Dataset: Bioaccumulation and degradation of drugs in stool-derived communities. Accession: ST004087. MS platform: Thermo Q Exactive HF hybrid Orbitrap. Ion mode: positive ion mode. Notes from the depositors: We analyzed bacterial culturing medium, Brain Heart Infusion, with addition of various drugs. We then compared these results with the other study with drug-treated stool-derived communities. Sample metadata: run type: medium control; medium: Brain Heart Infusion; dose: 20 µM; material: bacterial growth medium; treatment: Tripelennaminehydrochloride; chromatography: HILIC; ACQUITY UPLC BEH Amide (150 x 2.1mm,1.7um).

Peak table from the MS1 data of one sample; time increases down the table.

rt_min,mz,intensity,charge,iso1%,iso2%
2.46,195.161,3.0e6,-,-,-
2.46,796.364,2.3e6,1,40,-
2.46,306.147,1.2e6,-,-,-
2.46,126.103,8.5e5,-,-,-
2.46,444.282,6.6e5,-,-,-
2.46,300.203,5.7e5,-,-,-
2.46,244.129,4.9e5,-,-,-
2.46,84.266,4.7e5,-,-,-
2.46,84.045,3.5e5,-,-,-
2.46,199.108,5.1e5,-,-,-
2.46,769.482,3.6e5,-,-,-
2.46,272.197,3.4e5,-,-,-
2.47,72.488,2.2e6,-,-,-
2.47,652.904,1.5e6,-,-,-
2.47,155.081,1.4e6,-,-,-
2.47,72.489,1.3e6,-,-,-
2.47,157.097,1.2e6,-,-,-
2.47,84.081,1.2e6,-,-,-
2.47,326.705,1.0e6,-,-,-
2.47,163.098,9.5e5,-,-,-
2.47,217.118,8.2e5,-,-,-
2.47,163.102,6.7e5,-,-,-
2.47,72.600,6.4e5,-,-,-
2.47,295.177,5.7e5,-,-,-
2.47,350.173,4.7e5,-,-,-
2.47,185.092,4.5e5,-,-,-
2.47,182.985,4.4e5,-,-,-
2.47,72.601,3.9e5,-,-,-
2.47,189.087,3.2e5,-,-,-
2.48,378.202,4.6e6,1,22,-
2.48,286.176,4.2e6,1,15,-
2.48,86.060,2.3e6,-,-,-
2.48,330.202,2.1e6,1,21,-
2.48,472.277,1.9e6,1,19,-
2.48,270.156,1.7e6,-,-,-
2.48,449.240,1.6e6,-,-,-
2.48,357.213,1.5e6,-,-,-
2.48,373.244,1.5e6,-,-,-
2.48,274.176,1.4e6,-,-,-
2.48,103.087,1.4e6,-,-,-
2.48,698.408,1.3e6,1,30,-
2.48,289.139,1.2e6,-,-,-
2.48,365.192,8.9e5,-,-,-
2.48,158.081,8.5e5,-,-,-
2.48,201.123,7.5e5,-,-,-
2.48,415.255,7.5e5,-,-,-
2.48,352.187,7.1e5,-,-,-
2.48,263.171,7.0e5,-,-,-
2.48,254.114,6.4e5,-,-,-
2.48,447.227,6.4e5,-,-,-
2.48,176.092,5.5e5,-,-,-
2.48,147.089,5.4e5,-,-,-
2.48,118.597,4.9e5,-,-,-
2.48,723.439,4.8e5,-,-,-
2.48,708.428,4.8e5,-,-,-
2.48,525.304,4.7e5,-,-,-
2.48,316.150,4.7e5,-,-,-
2.48,130.050,4.7e5,-,-,-
2.48,229.118,4.6e5,-,-,-
2.48,506.298,4.1e5,-,-,-
2.48,440.250,3.2e5,-,-,-
2.48,659.340,4.7e6,1,38,8
2.48,130.086,2.6e6,-,-,-
2.48,181.097,2.5e6,1,15,-
2.48,245.124,1.8e6,-,-,-
2.48,187.108,1.8e6,-,-,-
2.48,367.150,1.7e6,-,-,-
2.48,470.298,1.6e6,1,17,-
2.48,546.293,1.5e6,1,51,-
2.48,245.150,1.3e6,-,-,-
2.48,141.066,1.2e6,-,-,-
2.48,262.119,1.2e6,-,-,-
2.48,218.102,8.5e5,-,-,-
2.48,359.229,8.1e5,-,-,-
2.48,620.273,6.9e5,-,-,-
2.48,446.261,6.0e5,-,-,-
2.48,226.082,5.3e5,-,-,-
2.48,226.119,5.1e5,-,-,-
2.48,528.303,4.8e5,-,-,-
2.48,294.155,4.6e5,-,-,-
2.48,238.108,4.6e5,-,-,-
2.48,385.208,4.6e5,-,-,-
2.48,312.192,4.5e5,-,-,-
2.48,397.245,4.1e5,-,-,-
2.48,484.240,3.9e5,-,-,-
2.48,488.253,3.8e5,-,-,-
2.48,112.076,3.2e5,-,-,-
2.49,245.161,2.5e6,-,-,-
2.49,681.322,2.2e6,1,41,-
2.49,780.390,1.8e6,1,40,-
2.49,328.139,1.6e6,-,-,-
2.49,183.113,1.1e6,-,-,-
2.49,354.200,1.1e6,-,-,-
2.49,310.174,9.4e5,-,-,-
2.49,224.176,8.3e5,-,-,-
2.49,122.064,7.8e5,-,-,-
2.49,156.077,7.0e5,-,-,-
2.49,105.037,6.6e5,-,-,-
2.49,588.303,5.6e5,-,-,-
2.49,720.391,5.5e5,-,-,-
2.49,407.228,4.7e5,-,-,-
2.49,524.308,3.4e5,-,-,-
2.50,225.121,4.0e6,-,-,-
2.50,551.300,1.8e6,2,65,-
2.50,708.381,1.8e6,1,42,-
2.50,573.282,1.4e6,2,60,-
2.50,89.071,1.1e6,-,-,-
2.50,562.290,1.0e6,-,-,-
2.50,181.058,1.0e6,-,-,-
2.50,134.113,7.6e5,-,-,-
2.50,555.245,5.9e5,1,44,-
2.50,243.134,1.9e6,1,12,-
2.50,525.267,1.6e6,1,28,-
2.50,247.103,1.5e6,1,15,-
2.50,730.363,1.2e6,-,-,-
2.50,245.090,6.6e5,-,-,-
2.50,194.022,4.2e5,-,-,-
2.50,136.062,3.9e5,-,-,-
2.51,607.777,8.2e5,-,-,-
2.51,770.850,7.8e5,-,-,-
2.51,838.838,6.6e5,-,-,-
2.51,383.078,5.4e5,-,-,-
2.51,641.269,5.2e5,2,85,-
2.51,675.263,4.2e5,-,-,-
2.51,335.059,3.8e5,-,-,-
2.51,798.349,3.6e5,-,-,-
2.52,381.026,1.6e6,-,-,-
2.52,136.076,1.2e6,-,-,-
2.52,165.055,1.1e6,-,-,-
2.52,315.090,1.0e6,-,-,-
2.52,350.121,7.6e5,-,-,-
2.52,259.103,6.7e5,-,-,-
2.52,267.072,6.4e5,-,-,-
2.52,201.087,6.3e5,-,-,-
2.52,165.013,4.6e5,-,-,-
2.52,327.090,3.8e5,-,-,-
2.52,709.757,3.2e5,-,-,-
2.52,362.020,3.3e6,1,13,-
2.52,245.051,3.2e6,-,-,-
2.52,86.060,2.3e6,-,-,-
2.52,294.032,2.1e6,1,13,-
2.52,87.044,1.9e6,-,-,-
2.52,313.038,1.9e6,-,-,-
2.52,547.249,1.2e6,1,26,-
2.52,702.864,9.6e5,-,-,-
2.52,430.008,9.0e5,-,-,-
2.52,215.127,7.1e5,-,-,-
2.52,369.099,5.4e5,-,-,-
2.52,569.231,5.3e5,1,47,-
2.52,703.304,4.9e5,-,-,-
2.52,449.013,4.3e5,-,-,-
2.52,497.995,3.9e5,-,-,-
2.52,236.112,3.4e5,-,-,-
2.53,498.901,4.1e6,1,9,-
2.53,501.988,3.0e6,-,-,-
2.53,566.889,2.4e6,1,11,-
2.53,185.115,2.3e6,1,11,-
2.53,236.072,1.7e6,-,-,-
2.53,569.975,1.7e6,-,-,-
2.53,634.876,1.4e6,-,-,-
2.53,637.962,1.2e6,-,-,-
2.53,176.066,1.1e6,-,-,-
2.53,437.086,9.8e5,-,-,-
2.53,170.100,8.7e5,-,-,-
2.53,119.084,8.6e5,-,-,-
2.53,301.111,8.5e5,-,-,-
2.53,705.950,8.4e5,-,-,-
2.53,573.061,7.0e5,-,-,-
2.53,505.073,5.7e5,-,-,-
2.53,132.003,5.1e5,-,-,-
2.53,218.152,5.0e5,-,-,-
2.53,523.211,4.2e5,-,-,-
2.53,203.077,4.0e5,-,-,-
2.53,577.227,3.9e5,-,-,-
2.53,163.047,3.8e5,-,-,-
2.54,146.118,4.0e6,1,7,-
2.54,126.137,2.9e6,-,-,-
2.54,399.235,8.1e5,-,-,-
2.54,105.043,5.6e5,-,-,-
2.54,773.936,4.8e5,-,-,-
2.54,541.168,3.9e5,-,-,-
2.54,369.062,1.4e6,-,-,-
2.54,313.075,1.1e6,-,-,-
2.54,277.114,9.8e5,-,-,-
2.54,381.062,7.5e5,-,-,-
2.54,345.101,6.6e5,-,-,-
2.54,206.040,6.3e5,-,-,-
2.54,589.147,5.1e5,-,-,-
2.54,581.939,5.0e5,-,-,-
2.54,424.217,4.2e5,-,-,-
2.54,413.088,4.1e5,-,-,-
2.54,449.049,3.9e5,-,-,-
2.55,233.087,4.5e6,1,10,-
2.55,377.976,3.0e6,-,-,-
2.55,301.075,2.5e6,-,-,-
2.55,433.242,2.1e6,-,-,-
2.55,296.009,1.9e6,-,-,-
2.55,445.964,1.7e6,-,-,-
2.55,497.204,1.5e6,1,26,-
2.55,180.074,1.3e6,-,-,-
2.55,279.134,1.2e6,-,-,-
2.55,521.160,1.2e6,-,-,-
2.55,216.022,1.1e6,-,-,-
2.55,376.187,1.1e6,-,-,-
2.55,513.951,1.0e6,-,-,-
2.55,284.010,7.0e5,-,-,-
2.55,340.185,6.9e5,-,-,-
2.55,519.186,6.3e5,-,-,-
2.55,80.131,6.1e5,-,-,-
2.55,338.119,5.9e5,-,-,-
2.55,363.997,5.4e5,-,-,-
2.55,431.985,4.4e5,-,-,-
2.55,393.211,4.3e5,-,-,-
2.55,304.124,4.1e5,-,-,-
2.55,885.811,3.9e5,-,-,-
2.55,338.169,3.7e5,-,-,-
2.55,265.060,3.7e5,-,-,-
2.55,274.027,3.5e5,-,-,-
2.55,372.113,3.4e5,-,-,-
2.55,304.059,3.2e5,-,-,-
2.56,148.035,3.8e6,-,-,-
2.56,228.022,2.7e6,-,-,-
2.56,499.177,1.9e6,1,19,-
2.56,255.132,1.6e6,-,-,-
2.56,316.187,9.1e5,-,-,-
2.56,330.140,8.4e5,-,-,-
2.56,552.215,6.8e5,-,-,-
2.56,326.169,6.7e5,-,-,-
2.56,215.040,5.9e5,-,-,-
2.56,398.127,5.4e5,-,-,-
2.56,461.013,5.3e5,-,-,-
2.56,331.085,4.7e5,-,-,-
2.56,528.303,3.7e5,-,-,-
2.56,416.140,3.6e5,-,-,-
2.56,163.110,3.2e5,-,-,-
2.56,475.223,2.7e6,1,21,-
2.56,221.096,2.0e6,-,-,-
2.56,311.059,1.9e6,-,-,-
2.56,530.234,1.8e6,1,23,-
2.56,626.280,1.5e6,1,33,-
2.56,271.040,9.8e5,-,-,-
2.56,393.026,8.8e5,-,-,-
2.56,249.085,8.8e5,-,-,-
2.56,491.250,8.1e5,-,-,-
2.56,372.177,7.8e5,-,-,-
2.56,263.098,7.7e5,-,-,-
2.56,380.143,7.5e5,-,-,-
2.56,274.176,7.3e5,-,-,-
2.56,296.158,7.1e5,-,-,-
2.56,379.046,6.5e5,-,-,-
2.56,382.196,6.5e5,-,-,-
2.56,299.059,6.3e5,-,-,-
2.56,143.118,6.1e5,-,-,-
2.56,394.158,6.0e5,-,-,-
2.56,243.078,5.7e5,-,-,-
2.56,648.262,5.4e5,-,-,-
2.56,536.269,5.2e5,-,-,-
2.56,467.175,5.1e5,-,-,-
2.56,348.160,4.9e5,-,-,-
2.56,374.229,4.8e5,-,-,-
2.56,384.113,4.7e5,-,-,-
2.56,344.145,4.0e5,-,-,-
2.56,402.124,3.7e5,-,-,-
2.56,324.059,3.5e5,-,-,-
2.57,184.094,3.4e6,1,9,-
2.57,69.034,3.4e6,-,-,-
2.57,325.038,2.7e6,-,-,-
2.57,247.080,2.2e6,-,-,-
2.57,227.103,2.0e6,-,-,-
2.57,358.161,1.7e6,-,-,-
2.57,225.035,1.5e6,-,-,-
2.57,360.213,1.5e6,-,-,-
2.57,501.220,1.4e6,1,33,-
2.57,84.081,1.4e6,-,-,-
2.57,272.161,1.3e6,-,-,-
2.57,571.272,1.3e6,-,-,-
2.57,514.287,1.2e6,-,-,-
2.57,523.201,9.6e5,-,-,-
2.57,445.193,9.2e5,1,33,-
2.57,318.202,9.1e5,-,-,-
2.57,186.087,8.7e5,-,-,-
2.57,231.098,7.3e5,-,-,-
2.57,402.235,7.1e5,-,-,-
2.57,153.066,7.0e5,-,-,-
2.57,126.022,6.9e5,-,-,-
2.57,628.330,6.6e5,-,-,-
2.57,173.092,6.6e5,-,-,-
2.57,593.254,6.6e5,-,-,-
2.57,418.145,6.5e5,-,-,-
2.57,326.182,6.2e5,-,-,-
2.57,289.077,5.9e5,-,-,-
2.57,105.068,5.5e5,-,-,-
2.57,597.289,5.5e5,-,-,-
2.57,373.159,5.1e5,-,-,-
2.57,429.198,4.8e5,-,-,-
2.57,118.111,4.8e5,-,-,-
2.57,650.312,4.8e5,-,-,-
2.57,80.050,4.5e5,-,-,-
2.57,318.149,4.3e5,-,-,-
2.57,440.127,4.0e5,-,-,-
2.58,354.077,3.0e6,-,-,-
2.58,205.068,2.2e6,-,-,-
2.58,101.060,2.1e6,-,-,-
2.58,100.076,2.0e6,-,-,-
2.58,199.108,1.9e6,-,-,-
2.58,371.229,1.9e6,-,-,-
2.58,303.056,1.7e6,-,-,-
2.58,167.082,1.6e6,-,-,-
2.58,138.053,1.2e6,-,-,-
2.58,431.188,8.7e5,-,-,-
2.58,68.050,7.4e5,-,-,-
2.58,244.079,7.2e5,-,-,-
2.58,518.245,6.5e5,-,-,-
2.58,328.151,4.4e5,-,-,-
2.58,264.108,4.4e5,-,-,-
2.58,405.212,4.3e5,-,-,-
2.58,258.109,4.0e5,-,-,-
2.58,286.176,4.3e6,1,19,-
2.58,229.118,2.2e6,-,-,-
2.58,316.137,1.7e6,-,-,-
2.58,274.091,1.4e6,-,-,-
2.58,327.116,1.4e6,-,-,-
2.58,277.090,1.1e6,-,-,-
2.58,365.180,1.1e6,-,-,-
2.58,209.092,8.7e5,-,-,-
2.58,358.197,5.7e5,-,-,-
2.58,244.093,4.5e5,-,-,-
2.58,180.087,3.6e5,-,-,-
2.58,126.055,3.5e5,-,-,-
2.59,373.281,3.9e6,-,-,-
2.59,312.153,2.4e6,-,-,-
2.59,325.148,2.0e6,-,-,-
2.59,295.129,1.9e6,-,-,-
2.59,236.998,1.7e6,-,-,-
2.59,354.164,1.6e6,-,-,-
2.59,330.130,1.1e6,-,-,-
2.59,510.233,9.6e5,-,-,-
2.59,463.217,9.2e5,-,-,-
2.59,275.100,9.1e5,-,-,-
2.59,379.195,8.7e5,-,-,-
2.59,276.145,8.6e5,-,-,-
2.59,359.229,8.6e5,-,-,-
2.59,368.180,7.6e5,-,-,-
2.59,353.180,6.8e5,-,-,-
2.59,421.255,6.4e5,-,-,-
2.59,553.334,6.4e5,-,-,-
2.59,132.077,6.1e5,-,-,-
2.59,339.165,6.1e5,-,-,-
2.59,381.211,6.0e5,-,-,-
2.59,324.155,5.2e5,-,-,-
2.59,356.180,5.0e5,-,-,-
2.59,774.904,4.0e5,-,-,-
2.59,654.309,3.6e5,-,-,-
2.59,281.161,3.2e5,-,-,-
2.60,144.102,4.5e6,-,-,-
2.60,253.118,3.4e6,1,11,-
2.60,706.375,3.4e6,1,37,-
2.60,356.145,2.9e6,-,-,-
2.60,690.343,2.8e6,1,32,-
2.60,346.197,2.7e6,-,-,-
2.60,728.305,2.4e6,1,38,-
2.60,281.074,2.0e6,-,-,-
2.60,310.176,1.7e6,-,-,-
2.60,329.182,1.7e6,1,26,-
2.60,148.097,1.6e6,-,-,-
2.60,607.306,1.4e6,-,-,-
2.60,472.205,1.3e6,-,-,-
2.60,557.819,1.1e6,2,64,-
2.60,378.127,1.0e6,-,-,-
2.60,291.155,1.0e6,-,-,-
2.60,430.266,1.0e6,-,-,-
2.60,342.164,9.5e5,-,-,-
2.60,334.197,9.0e5,-,-,-
2.60,479.298,8.2e5,-,-,-
2.60,470.334,7.5e5,-,-,-
2.60,429.234,6.4e5,-,-,-
2.60,542.246,6.4e5,-,-,-
2.60,198.097,6.3e5,-,-,-
2.60,561.286,6.0e5,-,-,-
2.60,174.087,5.7e5,-,-,-
2.60,347.156,5.5e5,-,-,-
2.60,367.195,5.2e5,-,-,-
2.60,422.214,5.0e5,-,-,-
2.60,677.398,4.7e5,-,-,-
2.60,329.218,4.6e5,-,-,-
2.60,229.129,4.1e5,-,-,-
2.60,380.181,3.5e5,-,-,-
2.60,270.145,3.2e5,-,-,-
2.60,488.251,3.5e6,1,32,-
2.60,134.081,3.5e6,-,-,-
2.60,207.080,2.7e6,-,-,-
2.60,251.106,2.0e6,-,-,-
2.60,664.328,1.5e6,1,30,-
2.60,330.166,1.3e6,-,-,-
2.60,213.123,1.2e6,-,-,-
2.60,102.055,1.1e6,-,-,-
2.60,365.193,6.4e5,-,-,-
2.60,293.113,6.1e5,-,-,-
2.60,111.590,5.9e5,-,-,-
2.60,401.239,5.9e5,-,-,-
